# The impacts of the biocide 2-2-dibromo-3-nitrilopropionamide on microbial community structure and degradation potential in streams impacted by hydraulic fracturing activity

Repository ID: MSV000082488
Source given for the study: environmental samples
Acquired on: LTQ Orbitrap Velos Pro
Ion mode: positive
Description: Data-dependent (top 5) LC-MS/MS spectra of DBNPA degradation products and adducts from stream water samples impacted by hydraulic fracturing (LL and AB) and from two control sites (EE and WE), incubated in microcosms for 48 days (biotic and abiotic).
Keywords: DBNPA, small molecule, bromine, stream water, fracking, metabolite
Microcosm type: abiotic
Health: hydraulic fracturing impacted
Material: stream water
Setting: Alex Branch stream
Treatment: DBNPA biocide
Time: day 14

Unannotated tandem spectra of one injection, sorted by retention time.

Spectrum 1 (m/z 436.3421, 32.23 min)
Mass | 120.0237 | 322.9158 | 323.9196 | 324.9129 | 365.8674 | 367.7051 | 391.2842 | 429.1977
Abundance | 15 | 23 | 7 | 24 | 4 | 4 | 100 | 4

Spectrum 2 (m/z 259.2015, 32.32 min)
Mass | 100.1121 | 117.1386 | 209.1649 | 210.1489 | 227.1755 | 242.1752 | 259.2017
Abundance | 16 | 4 | 100 | 14 | 54 | 5 | 13

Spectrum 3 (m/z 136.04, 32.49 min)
Mass | 53.9406 | 53.9629 | 57.8905 | 66.0200 | 73.9654 | 85.8643 | 96.0525 | 96.0812 | 110.9134 | 116.0522 | 120.0238 | 123.9154
Abundance | 20 | 18 | 21 | 23 | 24 | 30 | 26 | 32 | 30 | 23 | 100 | 24

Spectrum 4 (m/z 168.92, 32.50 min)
Mass | 109.0648 | 120.0236 | 123.0802 | 124.0397 | 125.9739 | 126.0549 | 127.0390 | 135.0557 | 136.0631 | 136.0996 | 141.0660 | 150.9145 | 151.0751 | 151.0866 | 152.0581 | 152.0945
Abundance | 4 | 26 | 5 | 5 | 8 | 13 | 5 | 6 | 35 | 7 | 4 | 15 | 9 | 37 | 7 | 100

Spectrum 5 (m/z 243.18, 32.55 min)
Mass | 108.0444 | 123.1168 | 136.0757 | 173.1230 | 193.1385 | 196.9536 | 199.8528 | 215.1515
Abundance | 100 | 30 | 34 | 4 | 62 | 5 | 23 | 10

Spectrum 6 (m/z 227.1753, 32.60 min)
Mass | 100.1120 | 209.1647 | 227.1754
Abundance | 10 | 100 | 13

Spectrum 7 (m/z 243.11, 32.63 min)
Mass | 108.0444 | 123.1169 | 136.0757 | 173.1228 | 193.1385 | 196.9536 | 197.9611 | 199.8528 | 202.1076 | 215.1516 | 226.1439
Abundance | 100 | 33 | 35 | 8 | 79 | 6 | 4 | 14 | 5 | 14 | 5

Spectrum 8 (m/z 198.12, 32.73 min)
Mass | 120.0236 | 153.1023 | 153.9114 | 154.0977 | 169.8664 | 169.9068 | 169.9300 | 170.9140 | 171.1130 | 171.9218 | 179.9155 | 180.9350 | 181.9175 | 185.9010 | 193.9300 | 195.9458
Abundance | 13 | 100 | 18 | 6 | 4 | 4 | 39 | 13 | 4 | 28 | 8 | 4 | 19 | 16 | 8 | 14

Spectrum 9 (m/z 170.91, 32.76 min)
Mass | 54.9704 | 55.0621 | 60.0149 | 63.9183 | 104.0216 | 108.0403 | 108.1324 | 120.0237 | 143.0854 | 152.8634 | 152.9034 | 159.0604
Abundance | 9 | 10 | 8 | 9 | 11 | 11 | 9 | 51 | 18 | 40 | 100 | 9

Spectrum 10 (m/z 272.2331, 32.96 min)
Mass | 105.0497 | 120.0235 | 162.0241 | 190.9396 | 191.9413 | 193.2139 | 193.9301 | 197.9723 | 223.1943 | 226.9275 | 227.0818 | 231.8304 | 248.8915 | 249.8404 | 253.8970 | 253.9249 | 254.0441 | 254.1568 | 254.7977 | 254.8472 | 254.9314 | 255.1706
Abundance | 14 | 79 | 18 | 41 | 37 | 15 | 93 | 18 | 15 | 76 | 29 | 55 | 80 | 34 | 80 | 16 | 47 | 16 | 16 | 40 | 20 | 100

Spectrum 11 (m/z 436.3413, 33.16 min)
Mass | 120.0236 | 184.0854 | 210.9507 | 212.9473 | 228.7958 | 305.0879 | 317.0004 | 322.9160 | 323.9189 | 324.9131 | 356.1277 | 391.2843 | 394.6630 | 394.7814
Abundance | 20 | 4 | 8 | 5 | 4 | 5 | 5 | 37 | 9 | 35 | 5 | 100 | 4 | 5

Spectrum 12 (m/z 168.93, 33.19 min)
Mass | 64.9058 | 94.1197 | 96.8924 | 101.0936 | 120.0236 | 123.0805 | 125.9738 | 126.0549 | 127.0391 | 136.0630 | 141.0662 | 150.9146 | 151.0753 | 152.0571 | 153.1087 | 165.0692
Abundance | 17 | 19 | 17 | 18 | 81 | 38 | 75 | 59 | 36 | 100 | 56 | 57 | 46 | 22 | 18 | 20

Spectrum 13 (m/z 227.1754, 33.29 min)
Mass | 120.0236 | 181.9300 | 210.1682
Abundance | 12 | 5 | 100

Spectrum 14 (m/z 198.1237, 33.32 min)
Mass | 120.0235 | 153.1023 | 153.9113 | 154.0975 | 154.1338 | 169.9300 | 170.9142 | 171.9219 | 177.9353 | 179.9158 | 180.0204 | 181.0976 | 181.9175 | 185.9012 | 193.9302 | 195.9309 | 195.9458
Abundance | 18 | 100 | 30 | 8 | 7 | 82 | 16 | 38 | 6 | 9 | 6 | 7 | 26 | 24 | 19 | 6 | 25

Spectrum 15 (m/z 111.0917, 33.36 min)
Mass | 55.9552 | 62.9157 | 75.9004 | 76.0097 | 80.0663 | 83.0492
Abundance | 60 | 71 | 75 | 72 | 60 | 100

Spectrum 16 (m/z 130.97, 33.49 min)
Mass | 112.9559 | 120.0236 | 130.9665
Abundance | 100 | 19 | 54

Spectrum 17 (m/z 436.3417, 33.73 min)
Mass | 120.0236 | 322.9159 | 323.9197 | 324.9129 | 325.9154 | 391.2845 | 411.9174
Abundance | 13 | 22 | 10 | 23 | 5 | 100 | 4

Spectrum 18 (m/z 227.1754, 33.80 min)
Mass | 120.0237 | 171.1017 | 210.1682
Abundance | 8 | 5 | 100

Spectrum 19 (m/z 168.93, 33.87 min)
Mass | 65.9561 | 77.9978 | 82.0041 | 86.9168 | 87.9695 | 97.9327 | 109.0643 | 116.8487 | 118.0842 | 120.0235 | 123.1173 | 125.9737 | 126.0550 | 127.0810 | 129.9965 | 136.0633 | 141.0662 | 149.9706 | 150.9146 | 151.0393 | 151.0751 | 159.9193
Abundance | 19 | 21 | 22 | 20 | 22 | 22 | 28 | 21 | 21 | 100 | 29 | 89 | 79 | 21 | 21 | 81 | 60 | 23 | 89 | 20 | 40 | 20

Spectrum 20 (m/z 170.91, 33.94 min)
Mass | 52.0118 | 63.9286 | 63.9525 | 80.0339 | 94.9378 | 100.0304 | 116.0553 | 119.9508 | 120.0236 | 145.1032 | 147.8721 | 152.8633 | 152.9035 | 153.0909 | 156.8916
Abundance | 14 | 11 | 13 | 13 | 13 | 16 | 15 | 18 | 44 | 17 | 12 | 81 | 100 | 25 | 13

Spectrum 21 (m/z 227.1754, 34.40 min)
Mass | 120.0236 | 181.9297 | 183.9472 | 200.0883 | 201.0723 | 210.1682
Abundance | 19 | 5 | 5 | 5 | 5 | 100

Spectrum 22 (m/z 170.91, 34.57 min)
Mass | 68.9401 | 71.0563 | 84.9334 | 104.8820 | 118.1055 | 119.9505 | 120.0236 | 126.0429 | 129.9588 | 143.0852 | 144.0549 | 152.8633 | 152.9034 | 153.0663 | 153.0902 | 153.1021 | 155.9739 | 165.0658
Abundance | 11 | 12 | 12 | 13 | 12 | 22 | 77 | 18 | 18 | 19 | 14 | 91 | 100 | 15 | 23 | 19 | 18 | 13

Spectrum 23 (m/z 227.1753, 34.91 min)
Mass | 120.0236 | 210.1682
Abundance | 12 | 100

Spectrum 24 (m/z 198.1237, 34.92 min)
Mass | 120.0237 | 153.1023 | 153.9113 | 154.0977 | 154.1342 | 169.9063 | 169.9300 | 170.9142 | 171.1129 | 171.9218 | 179.9155 | 180.0210 | 180.9345 | 181.0968 | 181.9176 | 185.9011 | 193.9298 | 195.9314 | 195.9456
Abundance | 15 | 100 | 28 | 4 | 9 | 6 | 59 | 16 | 6 | 29 | 12 | 8 | 4 | 4 | 25 | 20 | 14 | 4 | 25

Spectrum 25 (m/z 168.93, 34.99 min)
Mass | 58.9815 | 59.9251 | 109.0648 | 120.0236 | 121.8557 | 125.9736 | 126.0551 | 127.0387 | 127.0615 | 133.1653 | 136.0633 | 141.0655 | 141.0925 | 150.9148 | 151.0396 | 151.0755 | 159.9694
Abundance | 10 | 10 | 22 | 100 | 10 | 55 | 35 | 17 | 13 | 10 | 49 | 24 | 11 | 38 | 11 | 26 | 12

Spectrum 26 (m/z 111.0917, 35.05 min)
Mass | 53.0130 | 56.9355 | 65.9008 | 67.9743 | 68.9670 | 77.8892 | 83.0493
Abundance | 83 | 79 | 89 | 78 | 100 | 96 | 90

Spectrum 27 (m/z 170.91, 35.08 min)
Mass | 52.9805 | 55.9486 | 58.0644 | 71.8878 | 75.9997 | 76.8938 | 84.0659 | 86.0489 | 96.8541 | 120.0237 | 129.9584 | 134.0310 | 152.8633 | 152.9034 | 153.0912 | 153.1019
Abundance | 14 | 10 | 15 | 12 | 11 | 11 | 12 | 13 | 11 | 93 | 19 | 13 | 69 | 100 | 22 | 15

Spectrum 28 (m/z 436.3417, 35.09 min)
Mass | 120.0236 | 210.9504 | 212.9490 | 321.9218 | 322.9160 | 323.9209 | 324.9134 | 391.2844 | 393.0313
Abundance | 9 | 5 | 6 | 4 | 28 | 6 | 25 | 100 | 5

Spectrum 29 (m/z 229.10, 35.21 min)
Mass | 108.0444 | 209.1650 | 210.1682 | 211.1716
Abundance | 100 | 4 | 50 | 12

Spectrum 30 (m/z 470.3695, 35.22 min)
Mass | 209.1649 | 210.1489 | 226.1914 | 227.1754 | 244.2020 | 336.2281 | 337.2120 | 343.3068 | 354.2387 | 435.3331 | 452.3596 | 453.3437 | 470.3700
Abundance | 14 | 8 | 4 | 5 | 16 | 13 | 14 | 24 | 9 | 31 | 30 | 86 | 100

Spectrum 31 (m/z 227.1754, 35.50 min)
Mass | 120.0236 | 181.9305 | 200.0948 | 210.1682
Abundance | 16 | 5 | 11 | 100

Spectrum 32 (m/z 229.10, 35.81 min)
Mass | 108.0444 | 209.1650 | 210.1682 | 211.1715
Abundance | 100 | 5 | 51 | 17

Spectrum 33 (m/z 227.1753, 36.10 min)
Mass | 120.0237 | 200.0952 | 210.1682
Abundance | 12 | 5 | 100

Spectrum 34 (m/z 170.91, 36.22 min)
Mass | 70.9853 | 87.8997 | 104.9467 | 119.9511 | 120.0235 | 136.0722 | 143.0856 | 144.9467 | 146.8392 | 152.8634 | 152.9036 | 153.0915 | 153.8936 | 155.9741
Abundance | 9 | 11 | 10 | 9 | 51 | 12 | 28 | 9 | 13 | 51 | 100 | 16 | 10 | 15

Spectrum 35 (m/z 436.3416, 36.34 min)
Mass | 120.0237 | 322.9161 | 323.9205 | 324.9133 | 391.2843
Abundance | 10 | 11 | 5 | 15 | 100

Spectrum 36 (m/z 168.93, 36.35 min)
Mass | 53.8947 | 55.9937 | 59.0128 | 81.0602 | 84.1010 | 87.0188 | 94.9908 | 112.0974 | 120.0236 | 123.0802 | 125.9737 | 126.0550 | 127.0391 | 136.0630 | 141.0661 | 151.0757 | 152.0583 | 158.8349 | 166.0787
Abundance | 10 | 12 | 11 | 11 | 10 | 12 | 13 | 12 | 100 | 23 | 40 | 33 | 24 | 75 | 33 | 37 | 10 | 12 | 11

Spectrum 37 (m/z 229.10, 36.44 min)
Mass | 108.0444 | 209.1650 | 210.1682 | 211.1716
Abundance | 100 | 6 | 39 | 23

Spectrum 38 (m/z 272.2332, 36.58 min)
Mass | 97.1351 | 107.9343 | 108.0444 | 120.0237 | 123.1169 | 171.1249 | 189.9499 | 190.9401 | 191.9418 | 193.9299 | 211.9398 | 226.9277 | 227.0816 | 231.8307 | 248.8910 | 250.1539 | 253.8972 | 254.0437 | 254.8476 | 255.1699 | 258.1721 | 258.8868
Abundance | 10 | 11 | 70 | 57 | 14 | 16 | 18 | 51 | 25 | 50 | 13 | 42 | 100 | 24 | 27 | 14 | 57 | 17 | 35 | 37 | 11 | 20

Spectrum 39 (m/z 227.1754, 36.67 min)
Mass | 120.0237 | 210.1683
Abundance | 13 | 100

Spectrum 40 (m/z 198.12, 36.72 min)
Mass | 111.0919 | 120.0237 | 135.1168 | 153.1023 | 153.9112 | 154.1344 | 169.9066 | 169.9301 | 170.9139 | 171.9219 | 177.9346 | 179.9153 | 180.0203 | 180.1507 | 180.9355 | 181.0974 | 181.9176 | 185.9014 | 187.9398 | 193.9302 | 195.9458
Abundance | 5 | 18 | 10 | 66 | 19 | 10 | 7 | 100 | 18 | 29 | 5 | 12 | 10 | 4 | 6 | 9 | 20 | 18 | 5 | 20 | 37

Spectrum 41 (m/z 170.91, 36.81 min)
Mass | 62.9341 | 69.9894 | 76.8999 | 79.0783 | 80.9743 | 89.0799 | 120.0236 | 129.9583 | 131.1125 | 137.9604 | 147.9688 | 152.8633 | 152.9034 | 153.0291 | 153.0917
Abundance | 9 | 8 | 10 | 11 | 10 | 11 | 79 | 15 | 10 | 10 | 12 | 48 | 100 | 12 | 13

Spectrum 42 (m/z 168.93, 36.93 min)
Mass | 51.0106 | 53.0357 | 59.8874 | 76.0439 | 92.9294 | 107.9902 | 109.0651 | 120.0236 | 121.0113 | 123.0807 | 125.9737 | 126.0551 | 127.0393 | 135.0960 | 136.0631 | 141.0660 | 141.0914 | 150.9143 | 151.0754 | 151.0881 | 151.1116 | 162.0123
Abundance | 16 | 13 | 13 | 16 | 14 | 14 | 34 | 100 | 14 | 20 | 73 | 30 | 20 | 15 | 44 | 44 | 24 | 46 | 32 | 22 | 15 | 16

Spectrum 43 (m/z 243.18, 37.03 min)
Mass | 108.0444 | 123.1169 | 136.0757 | 173.1226 | 193.1385 | 196.9297 | 196.9535 | 197.9613 | 199.8528 | 215.1516
Abundance | 100 | 13 | 36 | 4 | 38 | 7 | 6 | 6 | 51 | 9

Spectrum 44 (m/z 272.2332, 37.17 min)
Mass | 75.9987 | 108.0444 | 109.0762 | 116.0572 | 120.0238 | 189.9314 | 189.9497 | 190.9400 | 191.9409 | 193.9303 | 211.0869 | 226.9280 | 227.0818 | 231.0104 | 231.8309 | 241.9309 | 248.8912 | 253.8970 | 254.1381 | 254.8476 | 254.9311 | 255.1702
Abundance | 13 | 94 | 13 | 14 | 91 | 22 | 15 | 55 | 32 | 40 | 21 | 36 | 100 | 13 | 36 | 15 | 52 | 75 | 30 | 42 | 17 | 41

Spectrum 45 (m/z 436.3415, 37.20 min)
Mass | 120.0235 | 210.9504 | 322.9164 | 323.9192 | 324.9130 | 325.9180 | 391.2844 | 418.7711
Abundance | 11 | 7 | 17 | 8 | 17 | 5 | 100 | 5

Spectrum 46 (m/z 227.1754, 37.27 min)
Mass | 120.0236 | 200.0957 | 210.1682
Abundance | 7 | 4 | 100

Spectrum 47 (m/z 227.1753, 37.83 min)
Mass | 120.0236 | 210.1683
Abundance | 17 | 100

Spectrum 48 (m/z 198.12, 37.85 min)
Mass | 111.0917 | 120.0236 | 153.1023 | 153.9113 | 154.1339 | 169.9300 | 170.9140 | 171.1127 | 171.9218 | 177.9351 | 179.9153 | 180.0207 | 180.9348 | 181.0972 | 181.9176 | 185.9010 | 193.9300 | 195.9300 | 195.9458
Abundance | 5 | 13 | 71 | 21 | 13 | 100 | 21 | 4 | 23 | 8 | 8 | 11 | 9 | 7 | 19 | 18 | 22 | 5 | 33

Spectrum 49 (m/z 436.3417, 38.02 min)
Mass | 120.0237 | 210.9498 | 322.9164 | 323.9189 | 324.9130 | 391.2842
Abundance | 15 | 5 | 17 | 11 | 19 | 100

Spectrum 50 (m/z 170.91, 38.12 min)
Mass | 51.9739 | 56.0683 | 56.9742 | 68.0184 | 83.9663 | 93.9212 | 111.0908 | 120.0236 | 142.0415 | 152.8633 | 152.9036 | 153.0912 | 155.8767
Abundance | 11 | 12 | 13 | 14 | 17 | 12 | 18 | 100 | 13 | 58 | 100 | 28 | 13

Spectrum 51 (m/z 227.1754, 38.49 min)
Mass | 120.0236 | 181.9304 | 210.1683
Abundance | 19 | 5 | 100

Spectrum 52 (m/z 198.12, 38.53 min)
Mass | 111.0916 | 120.0236 | 153.1023 | 153.9112 | 154.1339 | 169.9300 | 170.9142 | 171.9219 | 177.9355 | 179.9152 | 180.0207 | 180.9346 | 181.0966 | 181.9174 | 185.9010 | 187.9402 | 193.9300 | 195.9305 | 195.9457
Abundance | 7 | 16 | 18 | 16 | 14 | 100 | 16 | 21 | 6 | 8 | 9 | 5 | 4 | 17 | 13 | 6 | 20 | 5 | 30

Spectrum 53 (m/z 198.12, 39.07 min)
Mass | 111.0915 | 120.0237 | 153.1023 | 153.9113 | 154.1341 | 169.9300 | 170.1538 | 170.9140 | 171.9219 | 177.9352 | 179.9151 | 180.0203 | 180.1385 | 180.1502 | 180.9352 | 181.0970 | 181.9174 | 185.9013 | 187.9405 | 193.9301 | 195.9296 | 195.9458
Abundance | 5 | 17 | 14 | 24 | 12 | 100 | 5 | 17 | 29 | 8 | 13 | 13 | 6 | 4 | 6 | 7 | 22 | 20 | 5 | 22 | 5 | 37

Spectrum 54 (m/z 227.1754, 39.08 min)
Mass | 120.0236 | 210.1682
Abundance | 22 | 100

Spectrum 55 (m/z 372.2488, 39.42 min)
Mass | 227.1756 | 245.1859 | 327.2013 | 336.2282 | 337.2122 | 354.2388 | 355.2227
Abundance | 5 | 7 | 6 | 7 | 62 | 100 | 85

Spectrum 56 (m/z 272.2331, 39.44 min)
Mass | 108.0443 | 120.0236 | 153.0786 | 165.1023 | 190.9399 | 193.9297 | 201.1025 | 211.0853 | 219.8887 | 222.1362 | 226.9276 | 227.0817 | 230.8808 | 231.8307 | 240.1227 | 248.8916 | 253.8968 | 254.1070 | 254.1721 | 254.8474 | 255.1699 | 258.8869
Abundance | 78 | 63 | 14 | 100 | 21 | 18 | 56 | 9 | 9 | 9 | 39 | 64 | 10 | 24 | 13 | 16 | 43 | 10 | 10 | 35 | 18 | 11

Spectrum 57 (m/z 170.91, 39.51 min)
Mass | 58.9428 | 71.9329 | 75.9164 | 93.0361 | 110.1031 | 120.0235 | 129.9592 | 134.1441 | 143.0860 | 152.8633 | 152.9035 | 153.0912 | 158.9012
Abundance | 15 | 20 | 15 | 17 | 16 | 100 | 25 | 16 | 21 | 74 | 92 | 39 | 15

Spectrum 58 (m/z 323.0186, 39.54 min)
Mass | 251.0339 | 295.0238 | 304.0241 | 305.0276 | 323.0188
Abundance | 9 | 12 | 100 | 23 | 75

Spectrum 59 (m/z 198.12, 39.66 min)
Mass | 111.0916 | 120.0236 | 152.9027 | 153.1023 | 153.9113 | 154.1339 | 169.9300 | 170.1543 | 170.9142 | 171.9219 | 177.9350 | 179.9147 | 180.0207 | 180.9353 | 181.0972 | 181.9175 | 185.9012 | 187.9407 | 193.9301 | 195.9304 | 195.9458
Abundance | 8 | 25 | 5 | 17 | 16 | 12 | 100 | 4 | 17 | 16 | 7 | 6 | 18 | 8 | 5 | 16 | 16 | 6 | 21 | 5 | 34

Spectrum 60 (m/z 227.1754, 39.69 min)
Mass | 120.0236 | 164.1457 | 210.1682
Abundance | 16 | 8 | 100

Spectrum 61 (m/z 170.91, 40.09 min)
Mass | 51.9100 | 53.9029 | 117.8458 | 120.0236 | 129.9590 | 144.8618 | 150.0181 | 152.8629 | 152.9034 | 153.0911
Abundance | 10 | 9 | 10 | 100 | 21 | 13 | 10 | 40 | 81 | 21

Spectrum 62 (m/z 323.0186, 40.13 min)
Mass | 251.0339 | 295.0237 | 304.0241 | 305.0276 | 323.0187
Abundance | 9 | 12 | 100 | 22 | 80

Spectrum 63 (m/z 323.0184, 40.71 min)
Mass | 251.0339 | 295.0237 | 304.0241 | 305.0275 | 323.0187
Abundance | 7 | 9 | 100 | 20 | 65
